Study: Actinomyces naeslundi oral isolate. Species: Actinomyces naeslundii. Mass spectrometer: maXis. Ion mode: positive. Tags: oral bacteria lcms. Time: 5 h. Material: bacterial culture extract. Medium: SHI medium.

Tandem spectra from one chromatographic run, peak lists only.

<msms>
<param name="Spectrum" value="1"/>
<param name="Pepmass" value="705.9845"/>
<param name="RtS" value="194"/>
<mz>155.083 177.105 260.134 357.156 395.923 402.900 622.002 644.007 645.014 705.983</mz>
<intensity>11 11 11 11 15 11 16 100 17 12</intensity>
</msms>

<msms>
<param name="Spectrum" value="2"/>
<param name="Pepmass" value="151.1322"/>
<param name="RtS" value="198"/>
<mz>95.068 107.071 118.962 120.082 122.020 132.002 134.094 135.104 136.112 151.132</mz>
<intensity>6 5 6 10 8 9 22 100 6 12</intensity>
</msms>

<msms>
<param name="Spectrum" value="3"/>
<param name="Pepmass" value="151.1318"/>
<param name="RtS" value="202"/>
<mz>95.070 105.069 120.079 122.098 130.047 133.003 134.096 135.104 136.100 151.128</mz>
<intensity>8 13 15 9 8 8 63 100 12 11</intensity>
</msms>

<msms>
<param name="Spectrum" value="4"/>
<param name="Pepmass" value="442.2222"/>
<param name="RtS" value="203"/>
<mz>129.101 203.104 218.094 231.097 233.123 234.124 235.112 355.195 401.068 427.479</mz>
<intensity>10 11 10 34 100 11 13 10 14 10</intensity>
</msms>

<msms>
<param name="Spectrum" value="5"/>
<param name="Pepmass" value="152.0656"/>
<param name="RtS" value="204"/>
<mz>112.006 132.002 134.095 134.943 135.103 136.047 136.105 150.127 150.159 152.069</mz>
<intensity>6 10 27 5 33 7 23 100 5 5</intensity>
</msms>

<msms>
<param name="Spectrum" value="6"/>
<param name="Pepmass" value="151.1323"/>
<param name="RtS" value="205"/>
<mz>98.957 104.009 120.081 121.088 124.023 132.004 134.094 135.103 136.110 151.129</mz>
<intensity>8 7 8 7 7 18 54 100 9 16</intensity>
</msms>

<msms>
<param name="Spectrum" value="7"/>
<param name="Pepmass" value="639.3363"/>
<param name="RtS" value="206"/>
<mz>171.078 185.086 411.727 415.178 478.221 481.280 555.284 585.253 602.025 612.302</mz>
<intensity>50 26 37 28 24 33 28 70 32 100</intensity>
</msms>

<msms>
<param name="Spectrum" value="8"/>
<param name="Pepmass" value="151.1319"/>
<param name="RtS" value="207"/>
<mz>103.055 106.063 118.920 120.078 132.003 134.095 135.103 136.107 149.119 151.132</mz>
<intensity>9 9 8 25 17 47 100 45 11 32</intensity>
</msms>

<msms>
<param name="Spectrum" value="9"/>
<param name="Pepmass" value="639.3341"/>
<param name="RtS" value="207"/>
<mz>171.076 268.132 318.129 413.203 481.287 496.756 555.288 585.255 602.020 612.308</mz>
<intensity>68 53 53 48 56 75 60 100 80 59</intensity>
</msms>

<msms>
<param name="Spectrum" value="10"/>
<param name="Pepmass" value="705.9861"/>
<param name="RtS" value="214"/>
<mz>237.082 310.934 366.140 528.733 563.012 569.727 602.015 622.032 644.008 645.625</mz>
<intensity>12 12 11 11 11 13 18 15 100 13</intensity>
</msms>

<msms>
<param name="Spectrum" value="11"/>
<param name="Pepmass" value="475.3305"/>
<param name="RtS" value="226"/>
<mz>171.072 204.880 229.098 229.154 252.162 285.074 312.111 331.092 459.200 461.258</mz>
<intensity>66 63 60 100 55 64 58 66 71 59</intensity>
</msms>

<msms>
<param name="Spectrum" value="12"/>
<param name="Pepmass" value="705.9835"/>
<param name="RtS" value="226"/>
<mz>147.073 228.102 342.973 499.887 622.029 623.626 644.012 645.014 703.369 705.974</mz>
<intensity>17 14 17 16 14 16 100 37 14 13</intensity>
</msms>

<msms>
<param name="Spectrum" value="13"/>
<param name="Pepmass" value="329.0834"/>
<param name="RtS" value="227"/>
<mz>143.117 162.012 246.121 283.075 285.076 301.083 302.086 319.097 320.095 329.082</mz>
<intensity>21 16 17 61 22 100 30 69 21 65</intensity>
</msms>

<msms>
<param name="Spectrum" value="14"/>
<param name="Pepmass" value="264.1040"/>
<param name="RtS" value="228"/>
<mz>109.991 128.042 169.004 172.109 185.062 197.088 199.057 229.053 245.131 264.102</mz>
<intensity>12 15 13 12 13 12 15 12 20 100</intensity>
</msms>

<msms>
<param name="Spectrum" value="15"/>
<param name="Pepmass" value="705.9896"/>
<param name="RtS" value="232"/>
<mz>443.062 457.381 508.956 601.135 602.025 619.959 644.016 645.008 646.025 648.338</mz>
<intensity>16 16 19 18 31 16 100 38 16 16</intensity>
</msms>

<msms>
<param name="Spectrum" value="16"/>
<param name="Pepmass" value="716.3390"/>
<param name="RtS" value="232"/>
<mz>171.075 260.122 372.153 408.186 414.166 440.965 536.403 551.427 614.249 655.318</mz>
<intensity>35 100 18 14 18 15 13 12 12 24</intensity>
</msms>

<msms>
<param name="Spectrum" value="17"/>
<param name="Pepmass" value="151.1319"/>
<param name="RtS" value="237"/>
<mz>91.052 94.073 105.067 116.986 120.080 121.085 134.096 135.103 136.108 151.129</mz>
<intensity>10 7 9 9 19 13 56 100 45 32</intensity>
</msms>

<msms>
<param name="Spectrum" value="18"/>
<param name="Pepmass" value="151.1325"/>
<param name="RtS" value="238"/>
<mz>111.007 120.080 132.000 134.094 135.074 135.104 136.104 148.127 149.111 151.130</mz>
<intensity>6 19 11 44 7 100 19 8 6 35</intensity>
</msms>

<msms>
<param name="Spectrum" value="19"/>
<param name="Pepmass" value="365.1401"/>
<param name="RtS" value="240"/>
<mz>191.047 193.013 200.926 220.076 242.801 272.977 286.935 343.084 361.040 365.135</mz>
<intensity>14 13 14 14 15 12 15 16 17 100</intensity>
</msms>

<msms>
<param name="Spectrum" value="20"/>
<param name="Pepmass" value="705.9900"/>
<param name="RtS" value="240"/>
<mz>213.161 244.127 321.901 353.217 420.856 472.939 549.755 644.008 645.007 646.018</mz>
<intensity>14 14 14 13 13 16 21 100 18 15</intensity>
</msms>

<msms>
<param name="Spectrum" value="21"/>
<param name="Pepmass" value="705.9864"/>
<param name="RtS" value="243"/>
<mz>244.086 474.906 582.020 602.023 622.033 644.008 670.775 703.377 703.984 705.978</mz>
<intensity>12 12 16 19 12 100 12 13 15 13</intensity>
</msms>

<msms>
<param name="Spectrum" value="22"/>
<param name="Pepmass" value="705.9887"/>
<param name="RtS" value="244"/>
<mz>120.076 332.132 410.380 543.014 558.473 595.717 612.750 644.007 685.978 705.990</mz>
<intensity>14 18 14 15 17 14 16 100 20 18</intensity>
</msms>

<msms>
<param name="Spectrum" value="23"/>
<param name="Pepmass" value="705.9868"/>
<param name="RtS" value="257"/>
<mz>180.082 254.985 316.688 348.119 579.124 618.221 622.036 644.009 645.015 683.894</mz>
<intensity>10 14 11 10 12 13 15 100 22 13</intensity>
</msms>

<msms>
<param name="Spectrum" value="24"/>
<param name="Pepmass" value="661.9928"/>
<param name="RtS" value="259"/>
<mz>227.111 337.961 418.434 485.732 547.224 574.478 602.022 606.912 650.468 659.980</mz>
<intensity>10 10 10 10 11 11 11 10 11 100</intensity>
</msms>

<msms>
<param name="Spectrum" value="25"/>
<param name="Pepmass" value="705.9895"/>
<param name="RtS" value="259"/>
<mz>314.175 374.894 444.189 585.960 596.659 602.014 618.845 644.007 645.011 705.983</mz>
<intensity>10 12 12 11 10 29 10 100 21 30</intensity>
</msms>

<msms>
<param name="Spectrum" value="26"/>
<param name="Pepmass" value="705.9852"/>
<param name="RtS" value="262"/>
<mz>286.164 353.139 526.434 549.415 605.310 623.035 644.013 645.054 646.014 705.977</mz>
<intensity>15 14 14 20 20 20 100 14 17 23</intensity>
</msms>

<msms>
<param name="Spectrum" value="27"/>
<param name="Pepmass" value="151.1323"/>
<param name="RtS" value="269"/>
<mz>89.967 93.055 95.072 110.064 117.068 120.082 134.095 135.104 136.107 151.130</mz>
<intensity>5 5 5 5 5 9 52 100 37 23</intensity>
</msms>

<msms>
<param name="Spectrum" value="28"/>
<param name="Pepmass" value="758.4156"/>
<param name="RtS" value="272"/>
<mz>120.080 199.104 217.130 227.102 229.114 245.125 344.179 345.189 491.264 588.305</mz>
<intensity>20 23 30 54 30 35 100 39 21 26</intensity>
</msms>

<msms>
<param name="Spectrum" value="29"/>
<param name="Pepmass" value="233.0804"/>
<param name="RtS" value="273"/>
<mz>106.077 157.080 194.018 207.031 207.097 207.963 224.140 230.036 230.969 233.078</mz>
<intensity>9 10 10 10 11 9 12 9 10 100</intensity>
</msms>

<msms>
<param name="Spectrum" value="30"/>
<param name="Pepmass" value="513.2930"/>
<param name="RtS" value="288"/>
<mz>171.148 199.145 217.130 245.113 342.181 391.720 414.224 414.715 415.232 472.293</mz>
<intensity>28 14 21 100 12 11 41 20 15 13</intensity>
</msms>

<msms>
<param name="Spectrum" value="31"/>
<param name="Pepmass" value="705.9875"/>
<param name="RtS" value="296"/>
<mz>171.075 400.136 420.374 519.222 598.221 643.872 644.009 645.013 652.933 705.986</mz>
<intensity>9 9 9 9 9 9 100 23 10 15</intensity>
</msms>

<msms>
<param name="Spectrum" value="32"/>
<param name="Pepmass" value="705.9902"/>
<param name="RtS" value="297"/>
<mz>323.013 428.216 494.425 512.135 568.499 579.863 644.006 645.009 676.918 705.984</mz>
<intensity>7 8 6 7 6 7 100 20 6 11</intensity>
</msms>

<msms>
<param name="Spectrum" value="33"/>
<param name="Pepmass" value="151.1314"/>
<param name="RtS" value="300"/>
<mz>105.067 120.079 121.088 122.093 123.102 125.987 134.096 135.104 136.107 151.130</mz>
<intensity>4 10 6 4 4 4 36 100 7 35</intensity>
</msms>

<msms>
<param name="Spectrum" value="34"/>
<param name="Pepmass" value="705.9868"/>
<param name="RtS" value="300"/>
<mz>301.981 469.755 484.846 513.722 538.904 622.014 623.960 644.013 645.008 651.525</mz>
<intensity>14 12 17 12 12 17 11 100 41 11</intensity>
</msms>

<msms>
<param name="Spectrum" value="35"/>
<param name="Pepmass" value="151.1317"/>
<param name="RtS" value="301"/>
<mz>93.070 94.062 105.073 121.085 132.004 134.097 134.945 135.103 136.106 151.130</mz>
<intensity>5 5 4 5 4 24 5 100 25 15</intensity>
</msms>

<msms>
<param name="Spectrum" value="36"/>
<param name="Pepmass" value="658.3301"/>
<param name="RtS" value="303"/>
<mz>228.138 313.212 366.205 460.911 537.270 538.142 542.009 581.915 596.961 604.947</mz>
<intensity>91 86 96 90 94 100 79 89 84 93</intensity>
</msms>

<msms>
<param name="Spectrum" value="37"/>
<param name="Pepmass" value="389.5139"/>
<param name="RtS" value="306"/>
<mz>97.099 187.074 214.071 249.071 254.928 263.890 338.997 349.000 351.007 369.002</mz>
<intensity>53 51 46 44 60 54 100 48 45 55</intensity>
</msms>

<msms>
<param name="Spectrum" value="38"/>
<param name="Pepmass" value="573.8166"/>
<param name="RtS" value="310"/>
<mz>173.045 195.115 371.376 393.247 474.740 475.241 475.743 511.451 523.639 573.819</mz>
<intensity>13 13 13 14 100 44 22 14 17 36</intensity>
</msms>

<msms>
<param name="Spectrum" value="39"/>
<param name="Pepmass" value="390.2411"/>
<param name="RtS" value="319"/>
<mz>132.082 149.023 277.161 306.974 329.931 355.956 359.160 360.018 373.972 390.244</mz>
<intensity>100 60 65 56 57 62 56 68 80 77</intensity>
</msms>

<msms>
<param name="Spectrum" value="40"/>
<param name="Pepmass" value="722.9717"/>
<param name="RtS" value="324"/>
<mz>296.925 306.082 329.078 346.929 431.460 450.427 561.785 591.465 644.009 701.615</mz>
<intensity>11 13 13 14 15 14 15 11 100 12</intensity>
</msms>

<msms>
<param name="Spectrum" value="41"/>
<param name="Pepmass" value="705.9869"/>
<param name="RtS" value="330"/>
<mz>254.989 265.944 454.203 545.889 598.095 607.412 644.010 645.017 646.011 693.929</mz>
<intensity>13 15 14 12 12 16 100 26 13 13</intensity>
</msms>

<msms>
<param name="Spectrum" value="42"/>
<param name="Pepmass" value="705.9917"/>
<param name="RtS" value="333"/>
<mz>340.017 474.443 550.708 574.989 622.026 644.007 645.015 656.839 661.975 705.995</mz>
<intensity>14 14 16 14 15 100 18 14 17 21</intensity>
</msms>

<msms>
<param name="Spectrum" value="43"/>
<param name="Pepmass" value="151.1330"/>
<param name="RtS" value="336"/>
<mz>110.003 110.053 115.057 120.075 129.019 132.003 134.096 135.104 136.106 151.129</mz>
<intensity>5 4 5 9 5 7 48 100 13 34</intensity>
</msms>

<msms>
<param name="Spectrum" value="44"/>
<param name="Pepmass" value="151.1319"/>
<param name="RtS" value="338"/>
<mz>114.972 120.081 121.085 122.093 134.095 135.044 135.104 136.107 149.116 151.129</mz>
<intensity>3 7 3 5 39 4 100 10 3 7</intensity>
</msms>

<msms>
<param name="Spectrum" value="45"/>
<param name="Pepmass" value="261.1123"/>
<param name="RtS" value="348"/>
<mz>111.079 162.042 174.991 187.030 191.003 193.013 212.995 220.106 257.004 259.124</mz>
<intensity>82 91 84 96 82 100 90 94 99 88</intensity>
</msms>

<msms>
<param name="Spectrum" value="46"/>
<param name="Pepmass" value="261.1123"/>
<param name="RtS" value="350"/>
<mz>100.997 158.971 170.963 179.959 179.994 189.118 190.910 192.011 241.111 261.109</mz>
<intensity>8 9 8 8 9 9 8 9 7 100</intensity>
</msms>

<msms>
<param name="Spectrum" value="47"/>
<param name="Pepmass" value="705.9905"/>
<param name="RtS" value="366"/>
<mz>338.906 403.128 464.006 493.960 509.051 644.011 644.095 645.016 646.835 705.990</mz>
<intensity>14 13 13 17 13 100 15 15 13 33</intensity>
</msms>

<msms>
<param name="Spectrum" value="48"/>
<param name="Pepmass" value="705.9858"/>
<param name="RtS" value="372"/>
<mz>175.038 517.021 581.268 581.983 583.372 588.246 644.007 645.006 645.063 705.988</mz>
<intensity>13 16 12 14 13 13 100 23 13 23</intensity>
</msms>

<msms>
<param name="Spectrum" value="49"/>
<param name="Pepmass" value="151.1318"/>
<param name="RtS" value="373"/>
<mz>103.053 107.081 117.070 120.081 128.017 132.002 134.096 135.103 136.105 151.130</mz>
<intensity>4 8 4 7 4 7 32 100 13 28</intensity>
</msms>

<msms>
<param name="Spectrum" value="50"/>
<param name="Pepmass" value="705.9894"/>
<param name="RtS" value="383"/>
<mz>279.104 477.230 534.921 554.390 617.010 630.035 644.015 645.013 650.520 705.984</mz>
<intensity>12 13 12 12 12 13 100 22 12 15</intensity>
</msms>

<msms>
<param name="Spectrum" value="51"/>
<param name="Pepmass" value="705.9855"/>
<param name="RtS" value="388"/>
<mz>110.072 351.155 375.943 441.468 513.677 541.921 560.461 644.008 683.027 705.984</mz>
<intensity>15 14 17 14 15 14 16 100 15 17</intensity>
</msms>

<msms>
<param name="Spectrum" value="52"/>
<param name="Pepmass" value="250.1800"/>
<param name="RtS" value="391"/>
<mz>116.056 119.967 166.940 170.955 202.016 212.952 233.113 235.966 239.966 250.177</mz>
<intensity>13 13 14 13 16 13 13 14 16 100</intensity>
</msms>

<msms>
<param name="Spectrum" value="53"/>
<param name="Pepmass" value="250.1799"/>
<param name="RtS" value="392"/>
<mz>101.947 159.961 159.989 180.943 182.927 190.006 207.046 216.179 235.104 250.176</mz>
<intensity>10 9 12 9 9 9 11 10 9 100</intensity>
</msms>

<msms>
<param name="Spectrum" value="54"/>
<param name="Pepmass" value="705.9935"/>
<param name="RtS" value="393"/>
<mz>351.138 359.130 368.368 377.071 571.426 585.113 591.707 644.011 645.005 705.989</mz>
<intensity>25 14 13 17 14 14 18 100 32 31</intensity>
</msms>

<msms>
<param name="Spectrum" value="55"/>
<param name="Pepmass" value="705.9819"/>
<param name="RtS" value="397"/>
<mz>284.060 456.011 473.832 479.376 541.199 603.001 613.796 644.012 645.005 665.467</mz>
<intensity>9 10 11 11 9 10 10 100 21 9</intensity>
</msms>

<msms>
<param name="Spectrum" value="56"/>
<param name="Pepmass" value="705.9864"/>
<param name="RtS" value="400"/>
<mz>115.036 384.749 421.849 493.027 549.863 559.909 611.072 644.014 645.015 678.047</mz>
<intensity>15 16 15 20 15 15 15 100 23 15</intensity>
</msms>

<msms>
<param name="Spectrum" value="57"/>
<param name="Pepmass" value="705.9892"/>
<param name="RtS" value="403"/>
<mz>338.122 388.243 447.935 477.200 507.915 509.437 644.006 645.009 682.756 691.238</mz>
<intensity>15 13 13 15 13 13 100 17 13 18</intensity>
</msms>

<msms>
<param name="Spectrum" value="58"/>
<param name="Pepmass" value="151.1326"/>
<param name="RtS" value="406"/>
<mz>107.074 116.965 120.079 122.094 134.096 135.105 136.107 146.025 149.119 151.130</mz>
<intensity>3 2 14 3 28 100 15 3 3 17</intensity>
</msms>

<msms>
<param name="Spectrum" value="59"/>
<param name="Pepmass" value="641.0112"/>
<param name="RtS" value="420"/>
<mz>270.124 302.961 370.924 436.896 442.200 489.847 531.908 566.835 578.225 641.005</mz>
<intensity>36 36 31 32 35 34 36 31 33 100</intensity>
</msms>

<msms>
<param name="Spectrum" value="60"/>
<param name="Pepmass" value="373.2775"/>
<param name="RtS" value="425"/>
<mz>109.101 152.074 173.156 243.934 298.980 321.006 338.994 355.263 371.179 373.274</mz>
<intensity>19 20 30 21 18 17 29 100 19 31</intensity>
</msms>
